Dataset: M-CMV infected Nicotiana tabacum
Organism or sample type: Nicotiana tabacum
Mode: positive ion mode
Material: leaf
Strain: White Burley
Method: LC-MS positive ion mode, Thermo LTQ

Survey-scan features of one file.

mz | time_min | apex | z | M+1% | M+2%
404.1 | 4.70 | 1.2e4 | - | - | -
140.0 | 4.70 | 1.2e4 | - | - | -
389.3 | 4.71 | 5.0e4 | - | - | -
235.1 | 4.71 | 4.1e4 | - | - | -
390.4 | 4.71 | 3.4e4 | - | - | -
191.1 | 4.71 | 1.9e4 | - | - | -
106.9 | 4.71 | 1.7e4 | - | - | -
734.2 | 4.71 | 1.7e4 | 1 | 51 | -
794.0 | 4.71 | 1.7e4 | - | - | -
791.6 | 4.71 | 1.6e4 | - | - | -
323.3 | 4.71 | 1.5e4 | - | - | -
523.4 | 4.71 | 1.5e4 | - | - | -
479.4 | 4.71 | 4.3e4 | 1 | 31 | -
474.1 | 4.71 | 2.5e4 | - | - | -
236.1 | 4.71 | 2.4e4 | - | - | -
157.1 | 4.71 | 2.1e4 | - | - | -
880.3 | 4.71 | 1.6e4 | - | - | -
108.0 | 4.71 | 1.4e4 | - | - | -
834.6 | 4.71 | 1.3e4 | - | - | -
882.2 | 4.71 | 1.1e4 | - | - | -
239.3 | 4.73 | 3.4e4 | - | - | -
224.1 | 4.73 | 2.3e4 | - | - | -
436.3 | 4.73 | 1.7e4 | - | - | -
339.4 | 4.74 | 4.4e4 | - | - | -
338.3 | 4.74 | 2.2e4 | - | - | -
540.1 | 4.74 | 1.8e4 | - | - | -
687.4 | 4.74 | 2.0e4 | - | - | -
879.9 | 4.74 | 1.7e4 | - | - | -
317.3 | 4.74 | 1.7e4 | - | - | -
689.5 | 4.74 | 1.5e4 | - | - | -
294.5 | 4.74 | 1.3e4 | - | - | -
588.1 | 4.75 | 2.9e4 | 1 | 39 | 19
162.1 | 4.75 | 1.8e4 | - | - | -
854.2 | 4.75 | 1.5e4 | - | - | -
592.7 | 4.75 | 1.1e4 | - | - | -
501.4 | 4.76 | 2.6e4 | - | - | -
389.3 | 4.76 | 2.2e4 | - | - | -
411.3 | 4.76 | 1.5e4 | - | - | -
247.2 | 4.76 | 1.2e4 | - | - | -
827.5 | 4.77 | 5.8e4 | 1 | 43 | 17
804.8 | 4.77 | 4.1e4 | - | - | -
252.3 | 4.77 | 2.1e4 | - | - | -
419.2 | 4.77 | 1.8e4 | - | - | -
833.2 | 4.77 | 1.5e4 | - | - | -
701.5 | 4.77 | 1.3e4 | - | - | -
420.3 | 4.77 | 1.2e4 | - | - | -
286.1 | 4.77 | 1.1e4 | - | - | -
138.0 | 4.77 | 2.0e4 | - | - | -
474.3 | 4.77 | 1.9e4 | - | - | -
440.7 | 4.77 | 1.4e4 | - | - | -
291.3 | 4.77 | 1.4e4 | - | - | -
878.0 | 4.77 | 1.2e4 | - | - | -
418.4 | 4.77 | 1.1e4 | - | - | -
365.4 | 4.77 | 1.1e4 | - | - | -
525.5 | 4.77 | 1.1e4 | - | - | -
386.1 | 4.78 | 2.4e4 | - | - | -
255.3 | 4.78 | 1.9e4 | - | - | -
567.6 | 4.78 | 1.7e4 | - | - | -
566.3 | 4.78 | 1.7e4 | - | - | -
479.4 | 4.78 | 1.7e4 | - | - | -
295.3 | 4.79 | 3.7e4 | - | - | -
345.5 | 4.79 | 2.9e4 | - | - | -
92.2 | 4.79 | 2.1e4 | - | - | -
422.4 | 4.80 | 5.9e4 | 1 | 27 | -
978.7 | 4.80 | 1.5e4 | - | - | -
416.1 | 4.80 | 1.5e4 | - | - | -
427.2 | 4.80 | 4.4e4 | 1 | 19 | 17
822.7 | 4.80 | 2.8e4 | - | - | -
359.3 | 4.80 | 2.5e4 | - | - | -
691.7 | 4.80 | 1.2e4 | - | - | -
362.4 | 4.81 | 4.3e4 | - | - | -
356.1 | 4.82 | 5.4e4 | - | - | -
361.4 | 4.82 | 4.5e4 | - | - | -
689.0 | 4.82 | 2.0e4 | - | - | -
857.4 | 4.82 | 2.0e4 | - | - | -
387.2 | 4.82 | 1.8e4 | - | - | -
629.0 | 4.82 | 1.6e4 | - | - | -
587.5 | 4.82 | 1.2e4 | - | - | -
835.5 | 4.82 | 1.2e4 | - | - | -
311.2 | 4.82 | 6.9e4 | - | - | -
293.2 | 4.82 | 5.6e4 | 1 | 20 | -
701.2 | 4.82 | 4.5e4 | 1 | 21 | -
385.4 | 4.82 | 3.3e4 | - | - | -
677.7 | 4.82 | 3.1e4 | - | - | -
321.3 | 4.82 | 2.8e4 | - | - | -
404.2 | 4.82 | 2.0e4 | - | - | -
595.4 | 4.82 | 2.0e4 | - | - | -
710.4 | 4.82 | 1.9e4 | 1 | 55 | -
688.5 | 4.82 | 1.9e4 | - | - | -
938.2 | 4.82 | 1.8e4 | - | - | -
689.3 | 4.82 | 1.7e4 | - | - | -
713.4 | 4.82 | 1.6e4 | - | - | -
454.3 | 4.82 | 1.5e4 | - | - | -
690.3 | 4.82 | 1.5e4 | - | - | -
566.5 | 4.82 | 1.4e4 | - | - | -
527.3 | 4.82 | 1.1e4 | - | - | -
214.3 | 4.83 | 6.3e4 | - | - | -
672.5 | 4.83 | 4.3e4 | - | - | -
373.3 | 4.83 | 4.0e4 | 1 | 36 | -
412.9 | 4.83 | 2.2e4 | - | - | -
393.2 | 4.83 | 2.1e4 | - | - | -
320.5 | 4.83 | 1.6e4 | - | - | -
628.2 | 4.83 | 1.5e4 | - | - | -
823.3 | 4.83 | 1.4e4 | - | - | -
415.0 | 4.83 | 1.3e4 | - | - | -
310.3 | 4.84 | 5.2e4 | - | - | -
295.8 | 4.84 | 4.1e4 | - | - | -
315.3 | 4.84 | 3.7e4 | - | - | -
505.5 | 4.84 | 2.4e4 | - | - | -
594.3 | 4.84 | 2.0e4 | - | - | -
459.5 | 4.84 | 1.5e4 | - | - | -
437.3 | 4.84 | 1.4e4 | - | - | -
885.6 | 4.84 | 1.3e4 | - | - | -
414.4 | 4.84 | 1.3e4 | - | - | -
419.4 | 4.84 | 1.3e4 | - | - | -
656.6 | 4.84 | 1.3e4 | - | - | -
383.2 | 4.84 | 1.2e4 | - | - | -
603.4 | 4.84 | 1.2e4 | - | - | -
405.2 | 4.84 | 1.2e4 | - | - | -
504.5 | 4.84 | 2.6e4 | - | - | -
593.7 | 4.84 | 2.2e4 | - | - | -
927.2 | 4.84 | 2.1e4 | 1 | 31 | -
312.3 | 4.84 | 1.9e4 | - | - | -
272.3 | 4.84 | 1.9e4 | - | - | -
880.4 | 4.84 | 1.8e4 | - | - | -
130.1 | 4.84 | 1.8e4 | - | - | -
192.2 | 4.84 | 1.7e4 | - | - | -
335.3 | 4.84 | 1.7e4 | - | - | -
926.5 | 4.84 | 1.5e4 | - | - | -
991.5 | 4.84 | 1.5e4 | - | - | -
407.5 | 4.84 | 1.5e4 | - | - | -
506.4 | 4.84 | 1.3e4 | - | - | -
406.1 | 4.84 | 1.2e4 | - | - | -
502.4 | 4.84 | 1.2e4 | - | - | -
267.3 | 4.85 | 3.2e4 | - | - | -
268.2 | 4.85 | 2.0e4 | - | - | -
790.0 | 4.85 | 1.7e4 | - | - | -
462.0 | 4.85 | 1.2e4 | - | - | -
695.5 | 4.86 | 2.5e4 | 1 | 57 | 27
691.5 | 4.86 | 2.1e4 | - | - | -
358.2 | 4.87 | 2.7e4 | - | - | -
455.6 | 4.87 | 2.2e4 | - | - | -
509.0 | 4.88 | 4.5e4 | - | - | -
540.8 | 4.88 | 4.4e4 | - | - | -
450.2 | 4.88 | 4.3e4 | - | - | -
363.5 | 4.88 | 3.9e4 | 1 | 32 | -
445.3 | 4.88 | 3.5e4 | 1 | 41 | -
886.3 | 4.88 | 1.9e4 | - | - | -
464.1 | 4.88 | 1.9e4 | - | - | -
812.5 | 4.88 | 1.5e4 | - | - | -
456.4 | 4.88 | 1.4e4 | - | - | -
560.2 | 4.88 | 1.4e4 | 1 | 37 | -
444.6 | 4.88 | 1.4e4 | - | - | -
541.5 | 4.88 | 1.2e4 | - | - | -
440.3 | 4.88 | 1.1e4 | - | - | -
329.3 | 4.89 | 2.0e4 | - | - | -
454.7 | 4.89 | 1.2e4 | - | - | -
845.6 | 4.89 | 1.2e4 | - | - | -
331.3 | 4.90 | 3.3e4 | - | - | -
449.6 | 4.90 | 1.4e4 | - | - | -
367.2 | 4.90 | 1.1e4 | - | - | -
731.7 | 4.91 | 1.6e4 | 1 | 53 | -
377.4 | 4.91 | 4.3e4 | 1 | 37 | -
92.2 | 4.91 | 2.0e4 | - | - | -
179.2 | 4.91 | 2.0e4 | - | - | -
822.6 | 4.91 | 2.0e4 | - | - | -
162.1 | 4.91 | 1.5e4 | - | - | -
879.5 | 4.91 | 1.3e4 | - | - | -
339.3 | 4.92 | 5.8e4 | - | - | -
666.9 | 4.92 | 4.1e4 | - | - | -
319.2 | 4.92 | 2.0e4 | - | - | -
327.4 | 4.92 | 1.2e4 | - | - | -
261.2 | 4.92 | 1.1e4 | - | - | -
223.2 | 4.93 | 5.9e4 | - | - | -
508.4 | 4.93 | 1.7e4 | - | - | -
512.6 | 4.93 | 1.4e4 | - | - | -
408.4 | 4.93 | 1.2e4 | - | - | -
616.7 | 4.93 | 1.1e4 | - | - | -
880.1 | 4.94 | 2.0e4 | - | - | -
175.1 | 4.94 | 1.4e4 | - | - | -
286.5 | 4.94 | 4.4e4 | - | - | -
529.6 | 4.94 | 2.9e4 | 1 | 36 | -
461.4 | 4.94 | 2.1e4 | - | - | -
945.8 | 4.94 | 1.7e4 | - | - | -
689.6 | 4.94 | 1.6e4 | 1 | 64 | -
524.4 | 4.94 | 1.6e4 | - | - | -
462.3 | 4.94 | 1.3e4 | - | - | -
520.4 | 4.94 | 1.2e4 | - | - | -
684.2 | 4.95 | 5.7e4 | - | - | -
375.4 | 4.95 | 4.8e4 | - | - | -
313.3 | 4.95 | 4.3e4 | - | - | -
418.3 | 4.95 | 4.0e4 | - | - | -
733.4 | 4.95 | 3.6e4 | 1 | 61 | -
677.2 | 4.95 | 3.6e4 | - | - | -
450.3 | 4.95 | 3.2e4 | 1 | 44 | -
705.2 | 4.95 | 2.4e4 | - | - | -
432.3 | 4.95 | 2.3e4 | - | - | -
417.2 | 4.95 | 2.3e4 | - | - | -
474.3 | 4.95 | 2.2e4 | - | - | -
549.1 | 4.95 | 2.2e4 | 1 | 51 | -
523.4 | 4.95 | 2.1e4 | - | - | -
443.4 | 4.95 | 2.0e4 | 1 | 45 | -
660.4 | 4.95 | 1.8e4 | - | - | -
460.3 | 4.95 | 1.8e4 | - | - | -
730.9 | 4.95 | 1.5e4 | - | - | -
212.2 | 4.95 | 1.5e4 | - | - | -
727.5 | 4.95 | 1.1e4 | 1 | 74 | -
452.3 | 4.95 | 1.1e4 | - | - | -
722.3 | 4.95 | 1.1e4 | - | - | -
779.0 | 4.95 | 5.8e4 | - | - | -
773.8 | 4.95 | 2.9e4 | - | - | -
796.0 | 4.95 | 2.6e4 | - | - | -
794.2 | 4.95 | 2.5e4 | - | - | -
682.5 | 4.95 | 2.4e4 | - | - | -
420.6 | 4.95 | 1.9e4 | - | - | -
416.1 | 4.95 | 1.7e4 | - | - | -
415.3 | 4.95 | 1.6e4 | - | - | -
688.6 | 4.95 | 1.6e4 | - | - | -
425.4 | 4.95 | 1.4e4 | - | - | -
501.2 | 4.95 | 1.3e4 | - | - | -
630.4 | 4.95 | 1.1e4 | - | - | -
887.0 | 4.95 | 1.1e4 | - | - | -
633.0 | 4.95 | 1.1e4 | - | - | -
387.3 | 4.96 | 5.2e4 | - | - | -
686.4 | 4.96 | 3.3e4 | 1 | 51 | -
555.5 | 4.96 | 3.2e4 | - | - | -
691.5 | 4.96 | 3.0e4 | 1 | 57 | -
439.4 | 4.96 | 1.8e4 | - | - | -
369.3 | 4.96 | 1.8e4 | - | - | -
618.5 | 4.96 | 1.6e4 | - | - | -
762.6 | 4.96 | 1.6e4 | - | - | -
761.5 | 4.96 | 1.5e4 | - | - | -
386.5 | 4.96 | 1.5e4 | - | - | -
572.5 | 4.96 | 1.4e4 | - | - | -
385.2 | 4.96 | 1.2e4 | - | - | -
885.7 | 4.96 | 1.1e4 | - | - | -
368.0 | 4.97 | 3.5e4 | - | - | -
296.0 | 4.97 | 3.2e4 | - | - | -
277.3 | 4.97 | 2.9e4 | - | - | -
882.4 | 4.97 | 2.1e4 | - | - | -
179.3 | 4.97 | 1.7e4 | - | - | -
172.2 | 4.97 | 1.7e4 | - | - | -
593.4 | 4.97 | 1.6e4 | - | - | -
320.4 | 4.97 | 1.3e4 | - | - | -
904.1 | 4.97 | 2.1e4 | - | - | -
911.8 | 4.97 | 2.1e4 | - | - | -
879.7 | 4.97 | 1.7e4 | - | - | -
588.3 | 4.97 | 1.7e4 | - | - | -
401.4 | 4.97 | 1.7e4 | - | - | -
547.4 | 4.97 | 1.7e4 | - | - | -
506.6 | 4.97 | 1.7e4 | - | - | -
421.1 | 4.97 | 1.6e4 | - | - | -
589.6 | 4.97 | 1.5e4 | - | - | -
521.3 | 4.97 | 1.5e4 | - | - | -
428.4 | 4.97 | 1.1e4 | - | - | -
158.2 | 4.98 | 5.5e4 | - | - | -
645.4 | 4.98 | 2.3e4 | - | - | -
308.3 | 4.98 | 2.1e4 | - | - | -
583.5 | 4.98 | 1.8e4 | - | - | -
569.5 | 4.98 | 1.5e4 | - | - | -
485.3 | 4.98 | 1.3e4 | - | - | -
491.6 | 4.98 | 1.3e4 | - | - | -
502.1 | 4.99 | 4.7e4 | 1 | 25 | -
909.6 | 4.99 | 3.4e4 | - | - | -
507.4 | 4.99 | 3.3e4 | - | - | -
337.3 | 4.99 | 1.9e4 | - | - | -
736.5 | 4.99 | 1.9e4 | - | - | -
390.5 | 4.99 | 1.7e4 | - | - | -
258.2 | 4.99 | 1.5e4 | - | - | -
655.7 | 4.99 | 1.3e4 | - | - | -
235.1 | 5.00 | 5.1e4 | - | - | -
343.4 | 5.00 | 4.3e4 | - | - | -
312.1 | 5.00 | 4.1e4 | - | - | -
564.2 | 5.00 | 1.6e4 | - | - | -
633.5 | 5.00 | 1.4e4 | - | - | -
242.2 | 5.00 | 1.2e4 | - | - | -
907.8 | 5.00 | 3.0e4 | - | - | -
612.2 | 5.00 | 2.5e4 | - | - | -
520.1 | 5.00 | 1.9e4 | - | - | -
105.2 | 5.01 | 3.9e4 | - | - | -
299.3 | 5.01 | 2.6e4 | - | - | -
666.9 | 5.01 | 2.0e4 | - | - | -
525.5 | 5.01 | 1.8e4 | 1 | 55 | -
268.2 | 5.01 | 1.5e4 | - | - | -
331.3 | 5.02 | 5.3e4 | - | - | -
194.4 | 5.02 | 2.2e4 | - | - | -
323.3 | 5.02 | 1.9e4 | - | - | -
456.3 | 5.02 | 1.6e4 | - | - | -
266.1 | 5.03 | 6.8e4 | - | - | -
340.1 | 5.03 | 6.4e4 | - | - | -
355.5 | 5.03 | 5.3e4 | - | - | -
322.2 | 5.03 | 4.7e4 | - | - | -
271.2 | 5.03 | 4.5e4 | - | - | -
307.3 | 5.03 | 2.1e4 | - | - | -
906.1 | 5.03 | 1.6e4 | - | - | -
816.7 | 5.03 | 1.4e4 | - | - | -
669.6 | 5.03 | 1.3e4 | - | - | -
611.3 | 5.03 | 1.2e4 | - | - | -
244.1 | 5.03 | 6.4e4 | - | - | -
272.3 | 5.03 | 3.7e4 | - | - | -
188.1 | 5.03 | 2.5e4 | - | - | -
237.2 | 5.03 | 2.2e4 | - | - | -
325.4 | 5.03 | 1.9e4 | - | - | -
683.4 | 5.03 | 1.6e4 | - | - | -
682.4 | 5.03 | 1.4e4 | - | - | -
429.2 | 5.03 | 1.3e4 | - | - | -
251.2 | 5.04 | 3.8e4 | - | - | -
232.1 | 5.04 | 2.7e4 | - | - | -
273.3 | 5.04 | 2.2e4 | - | - | -
314.3 | 5.04 | 2.1e4 | - | - | -
666.5 | 5.04 | 1.7e4 | - | - | -
706.3 | 5.04 | 1.7e4 | - | - | -
412.3 | 5.04 | 1.5e4 | - | - | -
610.1 | 5.04 | 1.5e4 | - | - | -
699.6 | 5.04 | 1.4e4 | - | - | -
815.8 | 5.04 | 1.4e4 | - | - | -
573.4 | 5.04 | 1.2e4 | - | - | -
853.8 | 5.04 | 1.2e4 | - | - | -
670.6 | 5.04 | 1.1e4 | - | - | -
327.5 | 5.05 | 5.8e4 | - | - | -
365.4 | 5.05 | 4.3e4 | 1 | 35 | -
334.3 | 5.05 | 3.3e4 | - | - | -
711.4 | 5.05 | 2.5e4 | - | - | -
790.3 | 5.05 | 2.4e4 | - | - | -
892.8 | 5.05 | 2.2e4 | - | - | -
423.4 | 5.05 | 1.6e4 | - | - | -
505.5 | 5.05 | 1.1e4 | - | - | -
285.3 | 5.05 | 2.9e4 | - | - | -
349.3 | 5.05 | 2.8e4 | - | - | -
332.5 | 5.05 | 2.4e4 | - | - | -
483.4 | 5.05 | 1.3e4 | - | - | -
336.4 | 5.05 | 1.3e4 | - | - | -
284.4 | 5.06 | 6.0e4 | - | - | -
432.1 | 5.06 | 5.8e4 | 1 | 38 | -
638.1 | 5.06 | 5.0e4 | 1 | 28 | -
437.3 | 5.06 | 3.9e4 | - | - | -
812.6 | 5.06 | 1.5e4 | - | - | -
643.5 | 5.07 | 4.3e4 | - | - | -
129.1 | 5.07 | 2.5e4 | - | - | -
480.4 | 5.07 | 2.1e4 | 1 | 44 | -
908.2 | 5.07 | 1.9e4 | - | - | -
300.4 | 5.08 | 2.8e4 | - | - | -
603.5 | 5.08 | 2.5e4 | 1 | 60 | -
912.6 | 5.08 | 2.3e4 | - | - | -
598.2 | 5.08 | 3.2e4 | 1 | 55 | -
402.4 | 5.08 | 3.0e4 | 1 | 40 | -
699.1 | 5.08 | 2.6e4 | 1 | 45 | -
804.7 | 5.08 | 2.4e4 | - | - | -
451.3 | 5.08 | 1.4e4 | - | - | -
767.1 | 5.08 | 1.4e4 | - | - | -
882.1 | 5.08 | 1.1e4 | - | - | -
659.4 | 5.09 | 6.5e4 | 1 | 27 | -
945.7 | 5.09 | 2.8e4 | - | - | -
250.1 | 5.09 | 2.5e4 | - | - | -
940.4 | 5.09 | 1.7e4 | - | - | -
243.3 | 5.09 | 1.5e4 | - | - | -
952.4 | 5.09 | 1.3e4 | - | - | -
359.3 | 5.10 | 6.0e4 | - | - | -
381.3 | 5.10 | 4.4e4 | - | - | -
903.6 | 5.10 | 2.5e4 | - | - | -
382.4 | 5.10 | 2.0e4 | - | - | -
655.4 | 5.10 | 1.4e4 | - | - | -
386.4 | 5.10 | 1.3e4 | - | - | -
427.5 | 5.10 | 1.2e4 | - | - | -
177.1 | 5.10 | 1.1e4 | - | - | -
320.1 | 5.10 | 4.3e4 | - | - | -
663.8 | 5.10 | 2.2e4 | - | - | -
368.3 | 5.10 | 2.0e4 | - | - | -
621.4 | 5.10 | 1.6e4 | - | - | -
509.5 | 5.10 | 1.4e4 | - | - | -
362.3 | 5.11 | 5.0e4 | - | - | -
715.6 | 5.11 | 4.7e4 | 1 | 50 | -
710.6 | 5.11 | 2.0e4 | - | - | -
664.6 | 5.11 | 1.7e4 | - | - | -
504.4 | 5.11 | 1.3e4 | - | - | -
713.6 | 5.11 | 1.3e4 | - | - | -
686.6 | 5.11 | 1.3e4 | - | - | -
708.3 | 5.11 | 1.3e4 | - | - | -
254.2 | 5.12 | 3.9e4 | - | - | -
312.5 | 5.12 | 3.1e4 | - | - | -
316.3 | 5.12 | 2.5e4 | - | - | -
904.6 | 5.12 | 2.1e4 | - | - | -
616.1 | 5.12 | 2.0e4 | - | - | -
685.4 | 5.12 | 1.7e4 | - | - | -
255.2 | 5.12 | 1.6e4 | - | - | -
610.5 | 5.12 | 1.3e4 | - | - | -
441.4 | 5.12 | 6.0e4 | - | - | -
358.5 | 5.12 | 5.6e4 | - | - | -
750.3 | 5.12 | 5.0e4 | - | - | -
315.1 | 5.12 | 4.5e4 | - | - | -
650.3 | 5.12 | 4.2e4 | - | - | -
658.4 | 5.12 | 3.5e4 | - | - | -
743.8 | 5.12 | 2.4e4 | - | - | -
941.3 | 5.12 | 2.0e4 | - | - | -
607.7 | 5.12 | 1.9e4 | - | - | -
623.3 | 5.12 | 1.8e4 | - | - | -
755.0 | 5.12 | 1.5e4 | - | - | -
741.2 | 5.12 | 1.5e4 | - | - | -
476.4 | 5.12 | 1.5e4 | - | - | -
788.6 | 5.12 | 1.1e4 | - | - | -
